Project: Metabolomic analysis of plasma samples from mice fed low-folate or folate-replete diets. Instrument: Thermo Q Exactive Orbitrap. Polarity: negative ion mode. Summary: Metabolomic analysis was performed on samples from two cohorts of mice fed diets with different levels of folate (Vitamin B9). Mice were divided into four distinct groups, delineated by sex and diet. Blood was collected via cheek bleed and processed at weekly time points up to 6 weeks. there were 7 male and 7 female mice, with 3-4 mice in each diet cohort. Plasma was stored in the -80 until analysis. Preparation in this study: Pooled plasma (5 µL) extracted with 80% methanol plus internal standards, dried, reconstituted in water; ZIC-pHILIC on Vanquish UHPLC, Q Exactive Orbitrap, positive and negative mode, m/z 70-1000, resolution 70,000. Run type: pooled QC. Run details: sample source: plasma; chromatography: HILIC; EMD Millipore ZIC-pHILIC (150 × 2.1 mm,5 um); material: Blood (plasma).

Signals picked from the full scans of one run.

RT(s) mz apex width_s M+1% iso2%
104 280.954 1.0e5 6 - -
104 461.329 8.0e4 14 - -
104 393.302 7.8e4 15 - -
105 445.333 2.7e5 16 30 -
105 251.096 2.7e5 8 - -
105 610.376 1.8e5 21 - -
105 222.163 1.6e5 17 - -
105 726.517 1.5e5 16 - -
105 281.124 1.2e5 17 - -
105 235.134 1.0e5 12 - -
105 235.122 8.9e4 25 - -
105 816.580 8.8e4 25 - -
105 435.313 7.6e4 6 - -
106 507.274 2.7e5 13 - -
106 275.202 2.5e5 12 - -
106 223.135 2.0e5 12 - -
106 239.202 2.0e5 14 - -
106 297.048 2.0e5 21 - -
106 255.252 1.7e5 16 - -
106 279.254 1.3e5 15 - -
106 612.391 1.2e5 18 - -
106 373.046 1.1e5 16 - -
106 291.037 1.1e5 8 - -
106 285.244 1.1e5 8 - -
106 241.058 1.1e5 15 - -
106 335.060 9.3e4 7 - -
106 96.735 8.1e4 15 - -
107 213.187 2.7e5 13 - -
107 277.146 2.4e5 9 - -
107 630.339 2.2e5 17 - -
107 764.570 2.0e5 23 - -
107 125.900 1.8e5 13 - -
107 209.155 1.8e5 9 - -
107 443.318 1.5e5 18 - -
107 874.619 1.4e5 23 - -
107 784.591 1.2e5 28 - -
107 265.181 1.1e5 18 - -
107 421.333 1.0e5 20 - -
107 873.677 9.9e4 37 - -
107 210.163 9.0e4 15 - -
107 501.301 7.2e4 13 - -
108 542.327 2.5e5 20 42 -
108 293.213 2.3e5 14 - -
108 339.255 1.8e5 13 - -
108 205.160 1.7e5 20 - -
108 468.250 1.7e5 22 - -
108 94.069 1.7e5 10 - -
108 294.180 1.6e5 35 - -
108 265.157 1.6e5 8 - -
108 211.171 1.5e5 13 - -
108 240.060 1.2e5 14 - -
108 389.271 1.1e5 18 - -
108 91.178 1.1e5 23 - -
108 263.166 8.4e4 10 - -
108 294.172 7.5e4 8 - -
110 385.224 2.5e5 12 - -
110 193.091 2.5e5 7 - -
110 570.344 1.7e5 21 - -
110 492.311 1.5e5 18 - -
110 224.028 1.5e5 15 - -
110 241.073 1.3e5 7 - -
110 377.201 1.1e5 9 - -
110 226.182 8.8e4 24 - -
110 227.166 8.0e4 17 - -
110 429.302 7.0e4 9 - -
110 508.260 6.1e4 13 - -
111 299.027 2.6e5 9 - -
111 251.166 2.3e5 9 - -
111 215.166 2.0e5 9 - -
111 250.146 1.9e5 13 - -
111 332.038 1.7e5 8 - -
111 488.279 1.7e5 21 - -
111 269.140 1.6e5 13 - -
111 469.366 1.5e5 12 - -
111 209.119 1.5e5 8 - -
111 296.260 1.4e5 16 - -
111 484.259 1.3e5 18 - -
111 296.232 1.0e5 15 - -
111 358.225 1.0e5 14 - -
111 496.279 9.0e4 20 - -
111 436.284 7.3e4 10 - -
112 152.996 2.7e5 18 - -
112 243.197 2.2e5 12 - -
112 252.161 2.1e5 9 - -
112 312.255 1.9e5 17 - -
112 267.197 1.6e5 15 - -
112 125.900 1.3e5 24 - -
112 240.161 1.2e5 9 - -
112 266.141 1.1e5 12 - -
112 598.375 1.1e5 15 - -
112 341.271 9.2e4 6 - -
112 271.192 6.3e4 9 - -
113 602.312 2.2e5 19 35 -
113 483.253 1.9e5 16 - -
113 407.221 1.7e5 16 - -
113 566.328 1.4e5 17 - -
113 490.295 1.2e5 16 - -
113 337.239 1.1e5 16 - -
113 331.250 9.7e4 12 - -
113 386.228 8.1e4 7 - -
113 314.198 8.0e4 7 - -
113 503.301 7.8e4 15 - -
113 571.347 6.6e4 16 - -
114 522.358 2.3e5 24 37 -
114 187.135 1.8e5 14 - -
114 251.130 1.6e5 13 - -
114 520.342 1.4e5 23 - -
114 330.266 1.4e5 15 - -
114 287.223 1.3e5 16 - -
114 462.274 1.3e5 12 - -
114 211.135 1.3e5 18 - -
114 620.296 1.3e5 22 44 -
114 270.172 1.2e5 9 - -
114 479.299 1.1e5 22 - -
114 209.095 1.1e5 6 - -
114 181.124 7.2e4 8 - -
114 326.235 6.7e4 9 - -
114 595.291 6.3e4 9 - -
114 928.574 6.0e4 15 - -
115 328.250 1.4e5 16 - -
115 149.098 1.3e5 12 - -
115 431.220 1.2e5 20 - -
115 455.220 1.1e5 16 - -
115 550.316 1.1e5 21 - -
115 419.258 1.0e5 29 - -
115 327.255 9.2e4 12 - -
115 540.332 9.0e4 17 - -
115 261.008 8.9e4 6 - -
115 262.145 8.1e4 7 - -
115 587.367 8.1e4 21 - -
115 489.282 7.3e4 15 - -
115 757.564 6.6e4 12 - -
115 542.347 5.6e4 14 - -
117 185.119 2.1e5 16 - -
117 458.240 1.5e5 21 - -
117 224.130 1.3e5 13 - -
117 580.395 1.3e5 18 - -
117 325.239 1.1e5 12 - -
117 349.004 9.0e4 15 - -
117 286.240 7.8e4 8 - -
117 150.009 7.0e4 7 - -
117 542.309 4.9e4 9 - -
118 180.019 2.0e5 18 - -
118 512.269 1.3e5 10 - -
118 199.135 1.3e5 14 - -
118 177.093 1.1e5 17 - -
118 365.141 1.0e5 12 - -
118 335.224 8.6e4 15 - -
118 485.267 6.0e4 17 - -
118 767.548 5.9e4 10 - -
118 874.680 4.4e4 35 - -
118 95.025 4.1e4 86 - -
119 222.114 2.2e5 7 - -
119 578.312 1.5e5 20 - -
119 156.116 8.9e4 9 - -
119 201.114 6.9e4 20 - -
119 212.835 4.6e4 7 - -
120 203.129 9.5e4 6 - -
120 94.069 8.7e4 14 - -
120 162.116 6.7e4 5 - -
120 568.329 4.9e4 12 - -
120 155.072 4.9e4 7 - -
121 345.208 1.5e5 15 - -
121 381.205 1.2e5 42 - -
121 256.192 1.0e5 8 - -
121 231.161 7.2e4 7 - -
121 301.203 6.3e4 14 - -
121 333.209 5.1e4 9 - -
121 386.183 5.0e4 10 - -
121 147.118 4.9e4 6 - -
121 197.119 4.7e4 15 - -
121 191.108 4.5e4 18 - -
121 131.035 4.3e4 12 - -
122 375.186 2.6e5 9 - -
122 311.224 2.5e5 9 21 -
122 199.008 2.3e5 12 - -
122 187.089 1.3e5 7 - -
124 159.103 1.7e5 14 - -
124 333.009 1.5e5 10 - -
124 343.214 8.5e4 12 - -
124 528.295 6.0e4 13 - -
124 112.041 4.1e4 5 - -
124 167.837 3.5e4 8 - -
125 309.208 2.0e5 10 25 -
125 213.093 1.4e5 8 - -
125 125.900 1.1e5 24 - -
125 299.224 7.9e4 8 - -
125 321.193 7.2e4 8 - -
125 109.041 6.7e4 93 - -
125 369.214 5.2e4 6 - -
125 243.174 4.2e4 7 - -
126 297.208 1.2e5 9 - -
126 187.098 9.5e4 16 - -
126 225.150 9.1e4 8 - -
126 154.100 8.5e4 9 - -
126 106.041 5.9e4 16 - -
126 361.203 4.0e4 5 - -
127 141.093 2.7e5 12 - -
127 583.259 1.8e5 12 39 -
127 305.144 1.5e5 8 - -
127 307.192 6.7e4 12 - -
127 425.232 6.5e4 15 - -
127 170.029 4.1e4 14 - -
128 186.114 2.1e5 9 - -
128 295.192 1.6e5 8 - -
128 405.266 1.6e5 12 25 -
128 142.100 1.3e5 6 - -
128 415.199 1.1e5 7 - -
128 250.055 9.7e4 8 - -
128 239.093 5.0e4 21 - -
128 224.093 3.4e4 92 - -
129 285.208 2.1e5 7 17 -
129 319.123 1.9e5 8 - -
129 173.119 1.5e5 8 - -
129 246.114 9.4e4 5 - -
129 499.309 8.4e4 7 - -
129 169.088 8.3e4 60 - -
129 245.140 8.1e4 9 - -
129 358.170 7.9e4 6 - -
129 210.114 7.2e4 15 - -
129 145.124 6.3e4 13 - -
129 344.209 5.2e4 7 - -
129 279.136 4.7e4 6 - -
129 337.040 4.2e4 15 - -
129 305.177 4.1e4 6 - -
131 303.128 2.0e5 6 - -
131 249.150 1.9e5 11 - -
131 238.128 1.7e5 9 - -
131 377.271 1.5e5 6 - -
131 249.187 1.3e5 7 - -
131 145.087 1.1e5 6 - -
131 244.156 1.1e5 5 - -
131 246.992 7.6e4 12 - -
131 145.078 7.3e4 7 - -
131 376.227 6.5e4 7 - -
131 229.145 5.6e4 14 - -
131 325.203 5.4e4 8 - -
131 196.099 5.2e4 6 - -
131 387.204 3.9e4 7 - -
132 179.036 2.7e5 5 - -
132 255.161 2.5e5 6 - -
132 237.187 2.4e5 7 - -
132 321.139 2.3e5 14 - -
132 256.156 1.8e5 6 - -
132 293.107 1.7e5 6 - -
132 154.088 1.5e5 7 - -
132 167.021 1.5e5 7 - -
132 243.124 1.5e5 6 - -
132 128.085 1.4e5 4 - -
132 240.125 1.4e5 6 - -
132 271.192 1.4e5 5 - -
132 127.077 1.4e5 8 - -
132 212.130 1.4e5 6 - -
132 183.103 1.3e5 30 - -
132 175.098 1.2e5 5 - -
132 265.120 1.2e5 5 - -
132 263.151 1.2e5 5 - -
132 315.182 1.1e5 6 - -
132 258.172 1.1e5 7 - -
132 297.172 1.0e5 6 - -
132 99.009 1.0e5 8 - -
132 163.077 1.0e5 6 - -
132 149.061 9.4e4 7 - -
132 188.039 9.3e4 5 - -
132 205.109 9.2e4 5 - -
132 337.134 9.1e4 6 - -
132 189.114 8.6e4 7 - -
132 227.093 8.1e4 19 - -
132 237.135 8.0e4 5 - -
132 273.171 8.0e4 8 - -
132 428.113 7.9e4 5 - -
132 215.093 7.6e4 17 - -
132 185.082 7.5e4 56 - -
132 380.258 7.2e4 9 - -
132 181.088 7.0e4 18 - -
132 153.093 6.5e4 21 - -
132 299.187 6.4e4 19 - -
132 211.098 6.3e4 20 - -
132 347.155 6.0e4 9 - -
132 184.098 5.8e4 13 - -
132 295.156 5.7e4 9 - -
132 311.187 5.7e4 5 - -
132 227.130 5.4e4 23 - -
132 225.114 5.1e4 20 - -
132 195.176 4.8e4 5 - -
132 223.110 4.7e4 7 - -
132 211.171 4.4e4 14 - -
132 258.135 4.3e4 7 - -
132 264.034 3.7e4 7 - -
132 226.019 3.0e4 11 - -
133 429.178 1.8e5 5 - -
133 298.167 1.3e5 6 - -
133 474.148 1.2e5 12 - -
133 243.161 1.1e5 13 - -
133 277.113 9.6e4 5 - -
133 182.046 9.5e4 15 - -
133 400.199 6.8e4 5 - -
133 244.120 6.0e4 7 - -
133 155.072 4.6e4 27 - -
133 152.072 4.5e4 18 - -
133 197.083 4.3e4 18 - -
133 132.057 3.8e4 19 - -
133 138.056 3.7e4 18 - -
133 229.109 2.8e4 22 - -
134 202.109 1.0e5 18 - -
134 213.078 7.0e4 20 - -
134 199.098 6.6e4 41 - -
135 321.148 1.2e5 11 - -
135 310.131 4.4e4 18 - -
135 226.109 4.1e4 24 - -
136 295.131 1.6e5 19 - -
136 242.050 9.2e4 12 - -
136 883.541 2.4e4 8 - -
138 116.929 2.4e5 63 - -
138 207.013 1.8e5 14 - -
138 390.054 1.4e5 12 - -
138 380.049 4.6e4 8 - -
138 139.052 2.5e4 20 - -
139 195.906 7.8e4 49 - -
139 191.020 6.7e4 31 - -
139 203.003 5.9e4 15 - -
139 122.073 3.2e4 25 - -
140 232.024 4.2e4 15 - -
140 239.998 3.5e4 14 - -
141 143.916 5.1e4 50 - -
141 105.056 2.8e4 19 - -
142 213.964 1.6e5 15 - -
144 94.993 2.4e4 25 - -
145 172.998 4.8e4 6 - -
146 173.991 1.1e5 15 - -
146 164.036 2.4e4 32 - -
147 93.035 2.0e5 23 - -
147 224.023 3.4e4 26 - -
147 201.133 2.7e4 36 - -
148 137.025 9.5e4 18 - -
148 149.001 7.8e4 13 - -
148 395.993 3.7e4 26 - -
148 90.972 2.8e4 27 - -
148 424.935 2.5e4 12 - -
148 88.004 2.3e4 85 - -
149 172.982 5.2e4 14 - -
149 134.048 4.4e4 217 - -
149 173.052 3.5e4 13 - -
149 92.026 3.0e4 35 - -
151 175.991 4.4e4 14 - -
151 188.003 2.8e4 12 - -
152 227.998 3.8e4 14 - -
152 136.017 3.4e4 14 - -
152 173.003 2.3e4 7 - -
153 92.022 6.8e4 17 - -
153 180.034 5.3e4 16 - -
153 230.140 4.3e4 53 - -
153 125.061 3.0e4 67 - -
154 74.991 1.2e5 17 - -
154 93.002 4.2e4 29 - -
154 93.019 4.2e4 23 - -
154 167.054 2.9e4 93 - -
155 130.088 4.5e4 33 - -
155 273.884 3.2e4 59 - -
155 253.051 2.8e4 17 - -
157 125.900 9.1e4 17 - -
157 169.835 5.7e4 41 - -
158 131.072 2.0e5 26 - -
158 119.035 2.9e4 114 - -
159 366.033 1.3e5 28 - -
159 272.884 1.2e5 79 - -
159 165.056 1.1e5 23 - -
159 202.019 7.6e4 12 - -
159 321.045 5.3e4 11 - -
160 249.023 2.1e5 13 13 -
160 158.083 1.9e5 34 - -
160 167.837 5.0e4 42 - -
160 203.076 3.3e4 32 - -
160 171.832 2.5e4 40 - -
160 271.229 2.4e4 48 - -
161 74.025 4.3e4 38 - -
161 181.992 4.2e4 12 - -
161 350.862 3.0e4 97 - -
161 197.155 2.3e4 30 - -
163 213.045 5.6e4 13 - -
163 226.182 2.6e4 53 - -
163 274.881 2.3e4 75 - -
164 204.125 1.0e5 19 - -
164 143.035 9.9e4 40 - -
164 173.987 7.6e4 12 - -
164 148.041 3.7e4 14 - -
164 194.119 2.4e4 95 - -
165 156.031 1.7e5 32 - -
165 248.006 4.0e4 13 - -
166 112.041 6.1e4 41 - -
166 269.104 2.9e4 40 - -
167 241.120 3.4e4 36 - -
167 183.078 2.4e4 17 - -
167 133.066 2.3e4 147 - -
169 226.019 3.1e4 12 - -
170 125.900 8.3e4 24 - -
170 410.196 2.6e4 30 - -
171 376.038 7.5e4 26 - -
171 156.067 6.7e4 43 - -
171 116.044 4.8e4 18 - -
